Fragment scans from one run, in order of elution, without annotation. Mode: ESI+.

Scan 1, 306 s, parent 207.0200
<peak_mz>55.9204 102.9669 115.9640 133.9746 165.0581 165.9909 184.0016</peak_mz>
<y>3 4 100 39 4 7 16</y>

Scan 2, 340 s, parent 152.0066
<peak_mz>81.9759 88.0042 89.0019 97.0095 100.0143 111.0203 111.0553 115.9641 126.0907 138.9805</peak_mz>
<y>8 100 14 64 11 10 7 13 7 11</y>

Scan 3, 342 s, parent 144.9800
<peak_mz>62.9294 103.9555 121.9661 144.9822</peak_mz>
<y>21 12 100 3</y>

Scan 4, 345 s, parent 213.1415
<peak_mz>90.9033 129.0479 131.0273 131.9298 145.0428 149.9404 167.9511 172.9568 179.0997 195.1311 197.1104 213.1417</peak_mz>
<y>13 22 4 38 34 100 3 6 7 19 8 90</y>

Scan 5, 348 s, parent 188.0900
<peak_mz>64.9276 105.9535 123.9644 138.9925 146.9805 148.0868 164.9910 172.0871 188.0933</peak_mz>
<y>13 8 96 5 18 5 100 8 34</y>

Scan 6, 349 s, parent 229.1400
<peak_mz>153.1383 179.0069 180.0017 207.0013 207.0194 211.1262 212.1295 229.1364</peak_mz>
<y>5 4 8 10 7 100 6 20</y>

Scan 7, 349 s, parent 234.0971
<peak_mz>73.0289 138.9927 140.9909 150.9752 151.8618 169.8720 173.9913 187.8828 193.0032 195.0010 210.8992</peak_mz>
<y>3 9 10 19 11 11 8 100 13 9 65</y>

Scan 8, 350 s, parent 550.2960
<peak_mz>90.9768 158.9644 226.9517 277.9047 312.7477 423.8925</peak_mz>
<y>100 38 42 11 7 8</y>

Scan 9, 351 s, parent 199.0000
<peak_mz>91.0543 130.9663 148.9771 156.1748 199.0039</peak_mz>
<y>10 4 100 4 38</y>

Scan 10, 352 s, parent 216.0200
<peak_mz>80.9480 90.9767 148.9770 150.9758 160.9775 162.9930 164.9910 193.0034 216.0196</peak_mz>
<y>20 6 7 4 3 5 13 100 10</y>

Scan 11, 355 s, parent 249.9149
<peak_mz>61.0237 90.9767 113.9637 115.9590 133.9699 190.0972 190.1414 201.9580 221.9208</peak_mz>
<y>4 100 6 9 11 7 5 5 11</y>

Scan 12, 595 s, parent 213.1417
<peak_mz>84.9597 88.0755 90.9033 129.0480 131.0270 131.9298 145.0424 149.9403 167.9511 172.9553 195.1310 213.1415</peak_mz>
<y>3 8 4 13 4 32 12 100 5 5 6 52</y>

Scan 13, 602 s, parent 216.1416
<peak_mz>92.0526 92.9003 133.9269 151.9375 176.1467 216.1415</peak_mz>
<y>8 5 25 100 8 77</y>

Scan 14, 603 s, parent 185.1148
<peak_mz>73.0237 82.9278 84.9598 102.9703 120.9652 134.9388 143.9975 155.9787 162.0073 185.1151</peak_mz>
<y>5 5 100 35 13 7 8 6 34 86</y>

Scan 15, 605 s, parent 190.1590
<peak_mz>149.0237 149.9400 149.9529 167.9506 167.9763 190.1587</peak_mz>
<y>26 16 3 14 5 100</y>

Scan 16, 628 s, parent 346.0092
<peak_mz>58.0793 62.0908 70.0653 70.9499 90.9475 112.0995 174.0095 247.3031 302.0182 306.8769</peak_mz>
<y>6 5 11 6 10 100 7 6 44 6</y>

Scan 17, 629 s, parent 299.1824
<peak_mz>69.0387 74.8776 80.9480 93.0723 95.9771 201.2145 212.2234 235.8705 253.1766 282.2784 299.1821</peak_mz>
<y>3 3 4 3 4 3 3 4 12 17 100</y>

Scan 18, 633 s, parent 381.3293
<peak_mz>88.0485 120.9875 129.0480 131.0271 145.0426 167.8694 363.3188 365.2969 381.3295</peak_mz>
<y>1 2 17 3 26 1 9 2 100</y>

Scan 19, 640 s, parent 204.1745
<peak_mz>72.9374 90.9477 113.9637 131.9742 154.9901 204.1747</peak_mz>
<y>7 3 100 49 9 26</y>

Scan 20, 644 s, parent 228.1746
<peak_mz>57.9082 228.1752</peak_mz>
<y>2 100</y>

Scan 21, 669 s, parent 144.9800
<peak_mz>62.9295 103.9555 121.9661</peak_mz>
<y>21 12 100</y>

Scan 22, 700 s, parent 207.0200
<peak_mz>115.9640 116.9719 133.9743 165.9910 184.0016</peak_mz>
<y>100 3 30 5 14</y>

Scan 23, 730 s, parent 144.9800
<peak_mz>62.9295 103.9557 121.9661 144.9822</peak_mz>
<y>26 10 100 3</y>

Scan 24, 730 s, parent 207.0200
<peak_mz>115.9640 133.9747 184.0015</peak_mz>
<y>100 47 13</y>

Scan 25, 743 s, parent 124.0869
<peak_mz>74.0414 83.0602 124.0868</peak_mz>
<y>3 3 100</y>

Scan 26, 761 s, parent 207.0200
<peak_mz>115.9640 133.9747 156.9912 165.9913 184.0007</peak_mz>
<y>100 34 4 4 12</y>

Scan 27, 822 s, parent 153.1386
<peak_mz>89.0019 97.0094 98.0072 101.0087 111.0661 126.0661 153.1386</peak_mz>
<y>8 2 3 2 2 56 100</y>

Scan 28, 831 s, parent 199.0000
<peak_mz>91.0542 130.9663 148.9771 156.1748 199.0038</peak_mz>
<y>13 4 100 5 37</y>

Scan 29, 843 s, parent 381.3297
<peak_mz>49.9998 63.0350 91.9793 129.0478 145.0426 363.3174 365.2994 381.3289</peak_mz>
<y>3 3 3 15 25 6 5 100</y>

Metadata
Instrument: Q Exactive
This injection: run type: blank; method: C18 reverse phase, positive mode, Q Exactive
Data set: ONR Primary - Rat - plasma
Accession: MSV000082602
